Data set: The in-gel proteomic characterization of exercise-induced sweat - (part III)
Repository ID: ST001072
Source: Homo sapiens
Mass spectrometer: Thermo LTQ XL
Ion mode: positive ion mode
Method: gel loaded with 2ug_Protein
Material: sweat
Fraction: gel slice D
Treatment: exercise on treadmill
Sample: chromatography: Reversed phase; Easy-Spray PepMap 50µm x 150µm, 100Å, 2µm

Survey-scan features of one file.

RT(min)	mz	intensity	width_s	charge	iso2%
41.28	1135.551	3.1e6	23	2	-
41.28	757.369	4.7e5	23	3	-
41.28	1146.541	1.5e5	23	2	-
41.28	1000.964	1.5e5	23	2	-
41.28	850.413	8.1e4	23	1	-
41.28	997.491	6.4e4	31	2	-
41.28	754.334	6.0e4	23	-	-
41.28	1148.535	4.7e4	56	-	-
41.41	691.949	4.6e5	24	-	-
41.41	692.149	3.3e5	24	-	-
41.41	691.548	2.0e5	24	-	-
41.41	864.434	1.6e5	24	2	-
41.41	864.683	1.5e5	24	2	-
41.41	692.350	1.5e5	24	-	-
41.41	850.663	1.3e5	32	2	-
41.41	864.182	7.5e4	24	-	-
41.68	875.684	9.1e4	26	2	-
41.68	875.934	8.1e4	34	2	-
41.68	813.390	5.8e4	26	-	-
41.97	846.915	3.9e5	34	-	-
41.97	846.665	3.0e5	34	2	-
41.97	871.680	2.5e5	25	-	-
41.97	871.429	2.5e5	34	2	-
41.97	846.414	2.0e5	25	1	-
41.97	871.178	1.2e5	25	1	-
41.97	784.361	9.9e4	34	1	-
41.97	1087.577	5.6e4	34	-	-
42.11	866.426	5.2e4	42	-	-
42.25	913.475	1.5e5	25	1	-
42.25	1279.907	1.2e5	42	2	-
42.25	1279.658	1.2e5	25	2	-
42.25	1024.128	5.7e4	33	-	-
42.53	1024.524	2.7e5	33	-	-
42.53	1077.593	6.2e4	25	2	-
42.53	1364.694	4.4e4	25	-	-
42.66	994.865	5.8e4	34	-	-
42.80	809.991	1.9e5	34	-	-
42.80	810.191	1.9e5	34	-	-
42.80	810.391	1.5e5	26	-	-
42.80	905.464	9.1e4	101	-	-
42.80	810.592	9.1e4	34	-	-
42.80	809.791	7.1e4	34	-	-
42.80	1012.487	4.1e4	50	-	-
42.95	963.466	9.9e5	25	3	-
42.95	1445.197	3.7e5	25	-	-
42.95	1445.697	3.2e5	25	-	-
42.95	971.461	9.1e4	51	-	-
42.95	976.115	4.1e4	34	-	-
43.09	1149.567	4.8e4	25	2	-
43.23	880.679	7.8e4	34	2	-
43.23	946.490	6.7e4	25	-	-
43.23	880.929	5.5e4	51	-	-
43.23	876.435	5.2e4	76	2	-
43.51	899.462	7.6e4	75	-	-
43.51	876.680	7.4e4	50	2	-
43.65	901.865	7.9e5	34	1	-
43.65	902.065	7.7e5	34	-	-
43.65	901.665	6.8e5	34	-	-
43.65	902.266	4.8e5	34	-	-
43.65	902.466	3.1e5	34	-	-
43.65	901.464	2.8e5	51	-	-
43.65	904.867	2.0e5	34	-	-
43.65	904.668	2.0e5	33	-	-
43.65	905.066	1.7e5	34	-	-
43.65	898.861	1.4e5	25	-	-
43.65	899.062	1.4e5	42	-	-
43.65	1127.079	1.4e5	33	-	-
43.65	898.661	1.1e5	42	-	-
43.65	898.260	4.4e4	58	-	-
43.79	1027.909	1.5e5	25	2	-
43.79	872.680	6.8e4	33	2	-
43.79	872.429	6.1e4	50	2	-
43.93	968.140	5.9e5	25	3	-
43.93	832.094	1.6e5	25	-	-
43.93	1452.210	9.9e4	25	2	-
43.93	726.357	7.3e4	25	2	-
43.93	1313.654	6.9e4	25	-	-
43.93	1269.638	6.9e4	25	2	-
43.93	975.802	4.5e4	33	-	-
44.06	930.150	1.6e6	41	3	-
44.06	929.984	8.5e5	41	3	-
44.06	1116.179	4.7e5	41	-	-
44.06	1116.378	3.7e5	103	-	-
44.06	1115.978	3.4e5	95	-	-
44.06	1115.779	3.2e5	33	1	-
44.06	1116.578	2.7e5	95	-	-
44.06	929.817	2.7e5	41	-	-
44.06	1216.775	2.3e5	41	1	-
44.06	1216.525	2.2e5	33	2	-
44.06	1217.276	1.7e5	33	-	-
44.06	1216.274	7.6e4	41	-	-
44.06	1114.833	7.5e4	24	-	-
44.06	822.938	6.6e4	24	-	-
44.06	1115.086	5.6e4	24	2	-
44.06	1146.844	5.2e4	24	2	-
44.06	797.701	4.4e4	33	-	-
44.21	801.740	4.2e5	33	3	-
44.21	1196.604	1.2e5	25	1	-
44.21	1130.575	7.6e4	87	2	-
44.21	748.360	5.3e4	50	-	-
44.34	869.960	2.2e5	33	-	-
44.34	869.710	1.8e5	33	2	-
44.34	902.665	1.6e5	75	-	-
44.34	897.435	9.9e4	50	2	-
44.34	870.461	8.7e4	25	-	-
44.34	899.661	6.5e4	47	-	-
44.34	1128.080	4.3e4	84	-	-
44.34	903.065	4.2e4	33	-	-
44.62	922.647	2.2e5	37	3	-
44.62	1110.375	2.1e5	79	-	-
44.62	1107.174	1.5e5	38	-	-
44.62	1107.368	9.3e4	112	-	-
44.62	1051.863	7.0e4	37	-	-
44.62	1106.975	6.8e4	22	-	-
44.62	936.986	5.3e4	104	-	-
44.62	932.479	4.6e4	169	-	-
44.62	937.152	4.5e4	104	-	-
44.73	927.486	8.3e6	45	3	-
44.73	927.319	5.6e6	37	3	-
44.73	1113.180	3.1e6	79	-	-
44.73	1112.980	2.9e6	79	-	-
44.73	1112.780	2.9e6	70	-	-
44.73	1112.580	2.0e6	37	-	-
44.73	927.152	1.6e6	37	-	-
44.73	924.648	7.1e5	79	3	-
44.73	1112.380	7.0e5	29	-	-
44.73	1110.834	3.9e5	37	-	-
44.73	1143.095	3.7e5	28	1	-
44.73	1110.583	3.4e5	45	2	-
44.73	1110.177	3.2e5	79	-	-
44.73	1109.976	2.8e5	70	-	-
44.73	1142.844	2.7e5	37	2	-
44.73	1111.335	2.6e5	87	-	-
44.73	1390.724	2.5e5	53	-	-
44.73	878.435	2.4e5	87	1	11
44.73	924.316	2.3e5	45	-	-
44.73	1109.777	2.3e5	62	-	-
44.73	1391.475	2.2e5	29	-	-
44.73	1143.595	2.1e5	96	-	-
44.73	779.951	1.9e5	79	2	-
44.73	794.987	1.7e5	20	-	-
44.73	795.273	1.7e5	54	-	-
44.73	1008.542	1.7e5	87	2	-
44.73	779.367	1.7e5	45	1	-
44.73	1390.473	1.6e5	45	-	-
44.73	1035.807	1.5e5	79	2	-
44.73	820.393	1.4e5	29	2	-
44.73	1003.792	1.3e5	45	1	-
44.73	1035.557	1.3e5	29	-	-
44.73	1003.542	1.3e5	28	-	-
44.73	991.519	1.3e5	45	1	-
44.73	1116.979	1.2e5	95	-	-
44.73	795.559	1.2e5	79	-	-
44.73	1142.594	1.1e5	53	-	-
44.73	1109.576	1.1e5	96	-	-
44.73	1096.329	9.5e4	28	-	-
44.73	1138.840	9.5e4	62	2	-
44.73	1068.070	9.1e4	28	-	-
44.73	1138.591	8.9e4	28	2	-
44.73	1171.367	8.4e4	37	-	-
44.73	1068.318	8.1e4	103	-	-
44.73	1117.376	7.8e4	79	-	-
44.73	858.684	7.3e4	29	-	-
44.73	1390.223	7.3e4	28	-	-
44.73	1001.250	7.1e4	87	-	-
44.73	836.493	6.8e4	37	2	-
44.73	1106.330	6.8e4	53	2	-
44.73	921.811	6.7e4	20	3	-
44.73	1144.574	6.2e4	96	-	-
44.73	1144.243	6.2e4	62	1	-
44.73	1001.000	6.2e4	45	2	-
44.73	1035.306	6.0e4	28	-	-
44.73	886.706	5.9e4	45	-	-
44.73	972.730	5.9e4	53	2	-
44.73	1171.118	5.7e4	28	2	-
44.73	894.509	5.7e4	20	-	-
44.73	914.878	5.6e4	79	-	-
44.73	951.028	5.4e4	37	2	-
44.73	915.080	5.3e4	62	-	-
44.73	1065.586	5.0e4	70	-	-
44.73	1003.293	4.9e4	45	-	-
44.73	1031.799	4.8e4	96	-	-
44.73	921.647	4.7e4	62	3	-
44.73	794.844	4.6e4	28	-	-
44.73	1121.567	4.6e4	70	-	-
44.73	1134.338	4.2e4	37	-	-
44.84	958.134	6.8e5	22	3	-
44.84	924.483	4.4e5	45	3	-
44.84	1436.698	2.9e5	22	2	-
44.84	1470.772	8.9e4	22	1	-
44.84	735.889	8.3e4	30	2	-
44.84	931.314	8.1e4	70	1	-
44.84	1117.176	7.3e4	62	-	-
44.84	560.784	6.8e4	87	2	-
44.84	858.435	6.0e4	37	2	-
44.84	714.431	5.9e4	37	2	-
44.84	1117.575	5.9e4	53	-	-
44.84	914.678	5.5e4	45	-	-
44.84	1109.175	5.2e4	79	-	-
44.84	965.462	4.5e4	79	3	-
44.84	886.956	4.4e4	70	-	-
44.84	1144.910	4.4e4	128	-	-
44.96	742.050	9.6e5	23	3	-
44.96	931.149	1.5e5	37	1	-
44.96	1109.374	9.0e4	39	-	-
44.96	920.313	5.1e4	79	3	-
45.09	1395.222	5.5e4	95	-	-
45.09	1114.582	5.1e4	104	-	-
45.09	915.963	4.3e4	95	-	-
45.23	748.385	2.1e5	25	-	-
45.23	795.416	1.2e5	79	-	-
45.23	1120.563	7.3e4	120	-	-
45.23	926.150	5.2e4	152	-	-
45.23	931.480	5.0e4	95	3	-
45.37	747.382	6.2e5	34	3	-
45.37	1147.062	2.8e5	25	-	-
45.37	1107.575	1.0e5	67	-	-
45.37	923.482	7.7e4	87	-	-
45.37	1391.975	7.5e4	79	-	-
45.37	915.710	4.7e4	161	-	-
45.51	1113.380	2.9e6	79	1	-
45.51	928.317	2.3e6	96	-	-
45.51	1113.580	1.6e6	87	-	-
45.51	928.484	1.1e6	96	-	-
45.51	1113.780	9.6e5	70	-	-
45.51	1113.980	5.2e5	50	-	-
45.51	928.651	4.8e5	96	-	-
45.51	911.707	3.8e5	33	2	-
45.51	911.958	3.5e5	33	-	-
45.51	925.816	2.3e5	87	-	-
45.51	1114.180	2.1e5	87	-	-
45.51	928.818	2.1e5	87	-	-
45.51	1065.500	2.1e5	33	-	-
45.51	911.455	2.0e5	33	1	-
45.51	1111.584	1.8e5	51	-	-
45.51	1036.057	1.5e5	79	-	-
45.51	925.983	1.3e5	79	-	-
45.51	1096.575	1.3e5	33	-	-
45.51	1068.566	1.3e5	42	-	-
45.51	1004.290	1.3e5	33	-	-
45.51	1065.833	1.2e5	34	-	-
45.51	1391.724	1.1e5	70	-	-
45.51	1004.042	1.1e5	87	-	-
45.51	1096.829	9.8e4	96	-	-
45.51	795.702	8.8e4	33	-	-
45.51	928.986	8.5e4	87	-	-
45.51	1111.835	7.9e4	87	-	-
45.51	1036.557	7.6e4	67	-	-
45.51	1107.775	7.3e4	87	-	-
45.51	1117.973	6.8e4	95	-	-
45.51	1171.864	6.7e4	33	-	-
45.51	1215.605	6.6e4	42	-	-
45.51	1067.752	6.6e4	66	-	-
45.51	1139.586	6.5e4	57	-	-
45.51	1043.545	5.7e4	25	3	-
45.51	967.275	4.9e4	59	-	-
45.51	1067.553	4.8e4	66	-	-
45.51	917.972	4.2e4	103	3	-
45.51	967.025	4.1e4	79	-	-
45.51	1118.377	4.1e4	90	-	-
45.65	1067.353	5.1e4	42	-	-
45.79	831.431	1.2e5	58	-	-
45.79	831.765	6.7e4	42	-	-
45.79	1015.526	4.2e4	50	1	-
45.93	894.474	2.1e5	42	-	-
45.93	1344.269	1.8e5	25	-	-
45.93	1344.470	1.5e5	25	-	-
45.93	1344.069	1.4e5	25	-	-
45.93	1354.459	1.2e5	25	-	-
45.93	1354.258	1.1e5	41	-	-
45.93	1353.857	1.1e5	25	-	-
45.93	1354.057	9.4e4	25	-	-
45.93	946.822	4.3e4	82	3	-
46.07	946.656	5.9e4	58	3	-
46.07	1140.089	4.7e4	83	-	-
46.21	1064.555	3.0e5	33	-	-
46.21	1050.151	1.0e5	24	-	-
46.21	721.050	1.0e5	24	-	-
46.21	1044.547	6.4e4	83	-	-
46.21	1050.551	6.3e4	24	-	-
46.21	1044.344	6.2e4	24	1	-
46.21	1049.951	5.3e4	24	1	-
46.21	1044.944	5.1e4	82	-	-
46.34	1064.354	3.3e5	33	-	-
46.34	1064.154	2.9e5	33	-	-
46.34	1063.954	2.1e5	33	-	-
46.34	1064.755	1.5e5	41	-	-
46.34	1063.753	7.0e4	33	-	-
46.47	1294.640	1.3e5	25	3	-
46.47	984.323	6.0e4	32	-	-
46.47	1296.637	4.2e4	57	-	-
46.75	840.743	8.8e4	41	-	-
46.88	1046.951	8.4e4	89	1	-
46.88	1047.551	5.9e4	58	-	-
46.88	1041.945	4.3e4	49	-	-
47.02	1047.352	7.7e4	33	-	-
47.02	1046.751	4.8e4	81	-	-
47.16	1059.500	7.1e4	33	3	-
47.44	1018.213	1.0e6	31	3	-
47.44	764.413	1.7e5	23	-	-
47.56	1008.256	3.1e5	23	1	-
47.56	1008.005	3.0e5	23	2	-
47.56	812.396	2.6e5	23	-	-
47.56	1007.755	1.1e5	23	-	-
47.56	1226.942	7.1e4	31	-	-
47.56	1227.276	5.3e4	31	-	-
47.95	1150.328	3.4e5	24	1	-
47.95	1150.528	3.1e5	24	-	-
47.95	1150.729	2.8e5	24	-	-
47.95	1150.930	1.8e5	24	-	-
47.95	1150.128	1.7e5	24	1	-
47.95	657.234	5.7e4	82	-	-
47.95	1149.927	4.8e4	24	-	-
48.08	908.460	9.5e4	41	-	-
48.08	780.350	4.1e4	49	1	-
48.22	907.708	2.2e5	41	2	-
48.22	907.959	2.2e5	41	1	-
48.22	907.458	1.0e5	41	-	-
48.36	1151.697	4.2e4	34	-	-
48.36	1151.293	4.1e4	42	-	-
49.63	1048.526	2.2e5	26	2	-
49.78	916.812	4.4e5	26	1	-
49.78	916.144	3.4e5	26	-	-
49.78	1374.214	1.0e5	26	2	-
49.78	1475.906	8.3e4	26	-	-
49.78	1475.654	8.3e4	26	-	-
50.49	1220.942	4.5e4	33	3	-
52.43	1312.172	6.3e4	34	-	-
52.43	1311.972	5.6e4	34	-	-
52.43	1311.771	5.5e4	34	1	-
52.43	1639.462	4.7e4	34	2	-
53.00	1183.638	5.4e4	33	2	-
53.95	1351.857	6.8e4	26	2	-
53.95	1351.606	5.0e4	26	2	-
54.10	1195.596	4.8e4	43	2	-
54.24	1141.054	2.0e5	26	2	-
54.24	1140.804	1.6e5	26	2	-
54.24	1521.071	7.0e4	26	1	-
54.24	1521.405	7.0e4	26	1	-
54.24	1520.736	6.3e4	52	1	-
54.24	1140.553	6.1e4	26	-	-
54.24	1195.846	6.0e4	43	2	-
55.19	1137.055	4.6e4	40	1	-
55.76	1347.607	9.9e4	33	2	-
55.90	1347.858	1.3e5	33	2	-
57.71	1137.305	1.2e5	54	-	-
58.00	657.234	5.5e4	26	-	-
58.00	1298.803	5.0e4	50	-	-
58.65	437.193	6.3e4	37	1	-
58.76	415.211	8.6e5	22	1	4
58.76	432.237	2.6e5	22	1	-
59.03	795.543	4.6e4	25	1	10
59.16	669.417	1.6e5	25	-	-
59.16	625.391	6.6e4	33	-	-
59.16	853.584	4.6e4	25	1	9
60.28	482.323	6.8e4	24	-	-
60.97	1112.980	5.7e4	42	1	-
60.97	1112.780	5.3e4	34	1	-
60.97	1113.180	5.2e4	42	1	-
60.97	1113.380	4.4e4	34	-	-
